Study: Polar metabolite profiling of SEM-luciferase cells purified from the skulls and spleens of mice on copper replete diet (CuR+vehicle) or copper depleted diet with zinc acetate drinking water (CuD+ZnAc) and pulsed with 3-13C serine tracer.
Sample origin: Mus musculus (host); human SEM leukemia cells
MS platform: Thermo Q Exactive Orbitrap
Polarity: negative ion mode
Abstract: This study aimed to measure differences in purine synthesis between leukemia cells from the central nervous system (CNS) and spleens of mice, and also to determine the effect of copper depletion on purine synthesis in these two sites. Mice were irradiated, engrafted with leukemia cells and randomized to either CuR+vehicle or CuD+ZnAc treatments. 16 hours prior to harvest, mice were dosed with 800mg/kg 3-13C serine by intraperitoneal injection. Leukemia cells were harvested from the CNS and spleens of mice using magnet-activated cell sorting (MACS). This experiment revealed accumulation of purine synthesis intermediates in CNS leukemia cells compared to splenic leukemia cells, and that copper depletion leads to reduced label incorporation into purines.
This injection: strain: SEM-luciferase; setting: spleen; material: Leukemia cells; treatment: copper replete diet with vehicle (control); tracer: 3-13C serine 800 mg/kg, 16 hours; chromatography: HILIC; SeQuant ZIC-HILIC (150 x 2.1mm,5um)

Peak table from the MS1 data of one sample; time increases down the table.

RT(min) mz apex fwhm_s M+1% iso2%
11.85 290.969 1.4e6 13 - -
11.85 213.002 7.6e5 10 - -
11.85 372.973 5.6e5 9 - -
11.85 94.994 2.1e5 8 - -
11.87 153.990 4.0e6 8 - -
11.87 390.038 1.1e6 31 - -
11.87 266.957 4.5e5 14 - -
11.87 436.958 4.4e5 8 - -
11.88 154.005 3.4e6 17 - -
11.88 363.036 2.9e6 13 - -
11.88 294.994 2.3e6 22 - -
11.88 375.039 1.6e6 16 - -
11.88 154.007 1.1e6 20 - -
11.88 88.004 1.0e6 180 - -
11.88 362.921 8.7e5 21 - -
11.88 181.015 8.7e5 14 - -
11.88 122.025 7.6e5 52 - -
11.88 98.991 7.5e5 10 - -
11.88 207.015 7.5e5 17 - -
11.88 459.907 6.0e5 36 - -
11.88 183.013 5.3e5 8 - -
11.90 125.007 3.7e6 20 - -
11.90 124.999 1.2e6 15 - -
11.90 161.036 7.7e5 8 - -
11.90 109.995 6.3e5 24 - -
11.90 197.949 6.1e5 9 - -
11.90 211.002 5.6e5 25 - -
11.92 156.001 3.1e6 20 - -
11.92 198.061 2.5e6 19 - -
11.92 126.986 2.3e6 20 - -
11.92 168.991 2.0e6 15 - -
11.92 154.048 1.5e6 16 - -
11.92 197.968 1.3e6 16 - -
11.92 503.961 1.3e6 9 - -
11.92 155.977 1.1e6 14 - -
11.92 286.935 9.9e5 28 - -
11.92 112.987 8.4e5 16 - -
11.92 154.009 8.3e5 21 - -
11.92 215.986 6.7e5 24 - -
11.92 85.004 5.4e5 8 - -
11.94 197.974 3.6e6 16 - -
11.94 259.023 1.2e6 17 - -
11.94 153.986 1.2e6 15 - -
11.94 359.027 1.1e6 22 - -
11.94 301.532 1.1e6 13 - -
11.94 200.995 9.7e5 14 - -
11.94 123.995 9.2e5 20 - -
11.94 360.972 8.6e5 13 - -
11.94 181.992 8.4e5 17 - -
11.94 91.717 5.9e5 21 - -
11.94 176.937 5.7e5 15 - -
11.94 138.990 5.6e5 14 - -
11.94 109.012 4.0e5 10 - -
11.96 108.004 3.6e6 20 - -
11.96 154.003 3.6e6 20 - -
11.96 184.986 2.1e6 22 - -
11.96 197.971 1.9e6 21 - -
11.96 164.018 1.3e6 15 - -
11.96 344.978 1.1e6 12 - -
11.96 154.981 6.5e5 22 - -
11.96 124.987 6.0e5 20 - -
11.96 277.057 5.9e5 28 - -
11.96 111.987 5.5e5 12 - -
11.96 490.894 4.9e5 28 - -
11.98 82.996 1.2e6 15 - -
11.98 421.064 1.1e6 16 - -
11.98 474.899 9.9e5 36 - -
11.98 154.985 6.9e5 16 - -
11.98 214.981 4.2e5 7 - -
12.00 125.995 4.3e6 21 - -
12.00 124.994 2.7e6 19 - -
12.00 460.902 2.3e6 49 - -
12.00 107.996 1.7e6 22 - -
12.00 236.998 1.1e6 24 - -
12.00 96.004 1.0e6 12 - -
12.00 92.998 8.3e5 13 - -
12.00 137.998 8.2e5 19 - -
12.00 105.022 5.8e5 13 - -
12.00 354.063 5.7e5 14 - -
12.00 372.972 5.0e5 16 - -
12.00 321.048 4.0e5 19 - -
12.02 98.490 4.2e6 16 - -
12.02 604.072 3.4e6 14 29 -
12.02 156.996 2.2e6 22 - -
12.02 197.003 7.1e5 31 - -
12.02 476.896 6.1e5 22 - -
12.02 91.718 5.7e5 21 - -
12.02 84.976 5.0e5 10 - -
12.04 107.992 4.3e6 20 - -
12.04 458.904 3.7e6 47 - -
12.04 154.994 1.8e6 22 - -
12.04 153.989 1.5e6 19 - -
12.04 247.010 1.5e6 12 - -
12.04 167.989 8.6e5 14 - -
12.04 137.941 4.1e5 6 - -
12.06 156.004 1.0e6 15 - -
12.06 453.090 6.2e5 53 - -
12.06 205.036 5.3e5 12 - -
12.06 144.997 4.0e5 8 - -
12.06 110.007 3.7e5 10 - -
12.08 219.969 2.3e6 23 - -
12.08 418.964 8.1e5 16 - -
12.08 98.991 7.4e5 10 - -
12.08 135.045 3.6e5 21 - -
12.10 168.013 4.5e6 404 - -
12.10 169.992 4.5e6 36 9 -
12.10 226.019 1.3e6 24 - -
12.10 625.190 6.7e5 12 - -
12.10 198.011 5.9e5 9 - -
12.10 259.985 4.8e5 10 - -
12.10 140.997 4.4e5 10 - -
12.12 80.012 2.9e5 10 - -
12.14 73.030 4.2e5 19 - -
12.14 124.023 4.0e5 5 - -
12.14 335.063 3.5e5 10 - -
12.15 373.024 4.4e5 10 - -
12.15 156.031 2.6e5 19 - -
12.15 154.019 2.5e5 8 - -
12.15 305.053 2.4e5 12 - -
12.17 80.965 2.5e6 106 - -
12.17 85.030 2.0e6 38 - -
12.17 381.050 1.4e6 16 - -
12.17 78.959 1.0e6 14 - -
12.17 369.001 9.1e5 20 - -
12.17 121.041 4.6e5 75 - -
12.17 118.999 3.2e5 77 - -
12.17 568.984 2.7e5 10 - -
12.17 263.041 2.4e5 10 - -
12.19 337.043 9.3e5 14 - -
12.19 349.043 7.0e5 17 - -
12.19 461.059 6.7e5 21 - -
12.19 171.988 2.6e5 12 - -
12.19 98.956 2.6e5 38 - -
12.21 357.029 3.6e5 9 - -
12.23 484.050 4.9e5 9 - -
12.23 130.033 3.0e5 9 - -
12.23 261.074 2.7e5 7 - -
12.25 130.023 1.0e6 20 12 -
12.25 107.001 4.4e5 10 - -
12.25 185.987 4.2e5 26 - -
12.25 154.051 3.2e5 10 - -
12.25 198.060 2.8e5 16 - -
12.25 259.978 2.3e5 26 - -
12.25 249.062 2.1e5 8 - -
12.27 286.069 1.2e6 12 15 -
12.27 89.025 1.1e6 316 - -
12.27 259.047 7.8e5 16 - -
12.27 267.073 6.6e5 14 - -
12.27 402.048 5.4e5 12 - -
12.27 266.957 2.4e5 5 - -
12.27 559.099 2.2e5 7 - -
12.27 315.037 1.8e5 17 - -
12.29 339.058 1.7e6 16 - -
12.29 319.032 1.0e6 16 - -
12.29 383.048 5.2e5 22 - -
12.29 257.031 3.6e5 13 - -
12.29 219.052 2.8e5 20 - -
12.29 449.059 2.3e5 20 - -
12.29 291.037 1.9e5 27 - -
12.29 611.148 1.7e5 26 - -
12.29 82.961 1.7e5 28 - -
12.31 112.988 8.1e5 27 - -
12.31 198.064 5.0e5 9 - -
12.31 102.028 2.5e5 63 - -
12.31 251.042 1.8e5 15 - -
12.33 208.536 2.3e5 7 - -
12.33 175.033 2.2e5 13 - -
12.33 441.071 1.8e5 8 - -
12.33 127.052 1.6e5 13 - -
12.35 137.941 4.0e5 182 - -
12.35 191.029 3.2e5 12 - -
12.35 516.967 2.4e5 13 - -
12.35 158.010 1.8e5 29 - -
12.37 124.008 4.4e5 19 - -
12.37 189.041 2.8e5 34 - -
12.37 178.993 2.8e5 85 - -
12.37 130.999 2.6e5 16 - -
12.37 276.988 1.6e5 6 - -
12.39 201.041 2.7e5 23 - -
12.39 184.062 2.4e5 105 - -
12.41 118.942 4.1e5 81 - -
12.41 191.011 3.0e5 15 - -
12.41 210.541 2.5e5 15 - -
12.41 479.070 1.8e5 38 - -
12.43 216.910 1.8e5 10 - -
12.44 422.089 1.3e6 13 20 -
12.44 141.020 4.2e5 57 - -
12.44 392.049 2.6e5 16 - -
12.44 144.997 2.3e5 31 - -
12.44 175.017 2.1e5 37 - -
12.44 249.026 1.6e5 19 - -
12.46 154.052 2.1e5 20 - -
12.48 595.977 2.7e5 16 - -
12.48 97.030 2.1e5 34 - -
12.50 153.992 3.6e5 9 - -
12.50 125.900 1.7e5 6 - -
12.52 101.025 3.7e6 10 - -
12.52 78.959 8.8e5 10 - -
12.52 169.015 5.8e5 27 - -
12.52 103.004 4.3e5 92 - -
12.52 261.026 3.7e5 23 - -
12.52 356.027 3.4e5 26 - -
12.52 397.966 2.4e5 91 - -
12.52 175.019 1.9e5 17 - -
12.54 341.074 3.8e5 15 - -
12.54 134.994 2.1e5 23 - -
12.54 125.900 1.8e5 9 - -
12.56 172.026 2.5e6 30 8 -
12.56 85.005 4.9e5 15 - -
12.56 293.016 3.5e5 29 - -
12.56 190.036 2.4e5 55 - -
12.58 315.996 6.5e5 19 - -
12.58 271.473 3.6e5 16 - -
12.58 189.125 2.1e5 14 - -
12.58 116.979 1.8e5 15 - -
12.60 427.055 1.5e6 16 15 -
12.60 313.041 4.8e5 20 - -
12.60 158.994 1.7e5 14 - -
12.62 209.057 1.6e5 33 - -
12.64 217.019 6.9e5 31 - -
12.64 237.125 2.1e5 83 - -
12.64 467.050 1.8e5 14 - -
12.66 442.019 4.1e6 14 17 5
12.66 101.025 3.9e6 10 - -
12.66 312.037 3.1e6 22 - -
12.66 362.053 1.3e6 15 13 -
12.66 78.959 1.2e6 10 - -
12.66 112.988 8.0e5 7 - -
12.66 388.946 6.2e5 22 - -
12.66 426.059 4.5e5 15 - -
12.66 323.063 3.0e5 15 - -
12.66 220.506 2.3e5 15 - -
12.66 565.951 1.9e5 19 - -
12.66 116.987 1.8e5 19 - -
12.68 543.969 1.3e6 16 16 -
12.68 254.992 5.9e5 12 - -
12.68 131.083 4.1e5 20 - -
12.68 138.969 4.0e5 19 - -
12.70 426.939 6.5e5 50 - -
12.70 231.955 5.3e5 27 - -
12.70 512.957 3.8e5 17 - -
12.70 386.035 3.3e5 17 - -
12.70 408.048 1.9e5 31 - -
12.72 321.048 3.8e5 17 - -
12.72 125.900 2.3e5 15 - -
12.74 101.025 3.9e6 13 - -
12.76 337.043 2.4e6 15 14 -
12.76 185.969 7.3e5 28 - -
12.76 361.043 4.7e5 16 - -
12.76 217.036 2.7e5 96 - -
12.77 96.970 3.8e6 19 - -
12.77 134.048 3.6e6 39 - -
12.77 409.045 7.1e5 37 - -
12.77 197.979 4.7e5 50 - -
12.77 153.991 2.6e5 29 - -
12.77 289.011 2.2e5 9 - -
12.77 515.091 2.1e5 29 - -
12.77 490.876 2.1e5 24 - -
12.77 318.893 1.7e5 26 - -
12.79 579.030 3.7e6 13 18 6
12.79 117.020 1.6e6 232 - -
12.79 601.012 2.8e5 9 - -
12.79 153.992 2.6e5 13 - -
12.81 204.034 2.4e5 17 - -
12.85 175.022 4.8e5 6 - -
12.85 248.024 4.4e5 14 - -
12.85 91.030 2.1e5 35 - -
12.87 349.043 5.2e5 22 - -
12.89 376.101 1.7e5 15 - -
12.91 245.031 2.0e6 14 11 -
12.91 285.026 2.7e5 23 - -
12.91 175.019 2.0e5 39 - -
12.91 305.064 1.6e5 26 - -
12.93 199.008 8.3e5 97 - -
12.93 159.030 6.1e5 103 - -
12.93 187.967 4.0e5 18 - -
12.93 125.901 3.2e5 12 - -
12.93 143.072 1.7e5 147 - -
12.95 123.999 4.4e6 7 - -
12.95 303.037 5.6e5 22 - -
12.95 231.015 4.1e5 22 - -
12.95 231.052 2.8e5 21 - -
12.95 139.004 2.7e5 56 - -
12.95 143.977 1.8e5 15 - -
12.95 293.998 1.6e5 70 - -
12.97 533.080 1.9e5 51 - -
12.97 301.021 1.6e5 36 - -
12.99 125.901 2.3e5 6 - -
12.99 185.010 2.0e5 53 - -
13.01 127.004 3.2e6 9 - -
13.01 311.881 2.3e5 49 - -
13.01 227.021 2.1e5 25 - -
13.01 205.036 1.9e5 114 - -
13.03 219.015 3.4e5 19 - -
13.05 140.983 1.6e5 34 - -
13.07 123.999 4.0e6 6 - -
13.07 157.015 8.3e5 94 - -
13.07 295.886 6.7e5 51 - -
13.07 124.988 4.9e5 15 - -
13.07 125.900 3.1e5 20 - -
13.09 88.988 1.9e6 21 - -
13.09 142.999 1.6e6 30 6 -
13.09 175.033 2.3e5 30 - -
13.11 265.021 3.5e5 44 - -
13.11 215.998 2.8e5 16 - -
13.11 281.016 2.0e5 42 - -
13.14 123.999 3.9e6 9 - -
13.14 155.000 1.5e6 5 - -
13.14 203.020 1.6e5 57 - -
13.16 80.965 1.8e6 8 - -
13.16 391.034 4.0e5 49 - -
13.16 313.879 1.8e5 80 - -
13.18 112.988 7.7e5 16 - -
13.18 361.043 3.5e5 15 - -
13.18 226.997 3.0e5 35 - -
13.18 370.040 2.3e5 13 - -
13.18 591.086 1.7e5 20 - -
13.20 134.048 3.0e6 64 - -
13.20 155.000 1.4e6 35 - -
13.22 128.007 3.6e5 27 - -
13.22 130.088 1.6e5 44 - -
13.24 297.884 5.1e5 49 - -
13.26 367.053 6.4e5 37 - -
13.26 254.016 4.3e5 30 - -
13.26 390.983 2.0e5 46 - -
13.28 112.988 6.8e5 9 - -
13.28 365.038 2.4e5 18 - -
13.30 123.999 3.6e6 6 - -
13.30 231.948 4.2e5 16 - -
13.30 175.018 2.4e5 55 - -
13.30 153.991 2.3e5 27 - -
13.30 370.957 2.2e5 16 - -
13.30 146.018 1.8e5 101 - -
13.36 80.965 1.7e6 11 - -
13.36 319.032 3.5e5 35 - -
13.40 101.025 3.7e6 14 - -
13.40 208.987 1.7e5 69 - -
13.42 125.901 2.8e5 18 - -
13.44 88.988 1.5e6 84 - -
13.44 323.147 2.2e5 26 - -
13.44 203.057 2.1e5 128 - -
13.46 123.999 3.5e6 7 - -
13.46 419.048 5.2e5 19 - -
13.48 110.025 1.8e6 11 - -
13.48 373.043 2.7e5 21 - -
13.50 435.080 5.0e5 50 - -
13.52 337.043 1.9e6 14 12 -
13.52 125.900 3.0e5 6 - -
13.53 257.031 4.2e5 23 - -
13.53 86.025 2.8e5 81 - -
13.53 135.971 2.2e5 14 - -
13.55 110.025 3.1e6 5 - -
13.55 533.079 2.3e5 16 - -
13.55 425.040 2.0e5 14 - -
13.55 154.051 1.9e5 5 - -
13.55 396.972 1.9e5 7 - -
13.57 440.011 3.3e5 20 - -
13.59 641.136 1.5e6 8 32 7
13.59 284.042 9.5e5 14 19 -
13.59 196.062 8.0e5 14 11 -
13.59 137.533 4.8e5 13 - -
13.59 102.056 3.2e5 24 - -
13.59 502.015 2.9e5 17 - -
13.59 213.065 2.3e5 13 - -
13.59 423.041 2.0e5 12 - -
13.59 271.010 1.8e5 13 - -
13.61 289.021 4.0e6 17 - -
13.61 342.046 3.8e6 15 16 -
13.61 110.025 3.8e6 8 6 -
13.61 111.009 3.3e6 114 - -
13.61 146.046 1.8e6 21 7 -
13.61 663.118 1.7e6 12 31 8
13.61 172.062 1.6e6 14 12 -
13.61 418.031 1.4e6 13 11 -
13.61 424.038 7.9e5 13 - -
13.61 245.031 3.0e5 19 - -
13.61 479.070 2.9e5 29 - -
13.61 715.946 2.7e5 17 - -
13.61 125.900 2.4e5 9 - -
13.61 80.017 2.2e5 12 - -
13.61 150.523 1.9e5 10 - -
13.61 328.049 1.9e5 16 - -
13.61 198.041 1.8e5 14 - -
13.61 679.093 1.6e5 9 - -
13.61 209.010 1.6e5 24 - -
13.63 101.025 3.6e6 10 - -
13.63 99.009 1.5e6 198 - -
13.63 275.042 1.3e6 20 15 -
13.63 128.528 9.7e5 14 - -
13.63 227.020 4.7e5 17 - -
13.63 685.101 4.2e5 14 39 -
13.63 291.026 2.1e5 20 - -
13.63 258.063 2.0e5 14 - -
13.63 154.003 1.8e5 10 - -
13.65 358.020 3.0e5 15 - -
13.65 707.082 1.8e5 15 - -
13.67 290.025 4.5e5 16 - -
13.69 364.028 4.1e5 22 - -
13.69 197.010 3.3e5 19 - -
13.71 101.025 2.9e6 10 - -
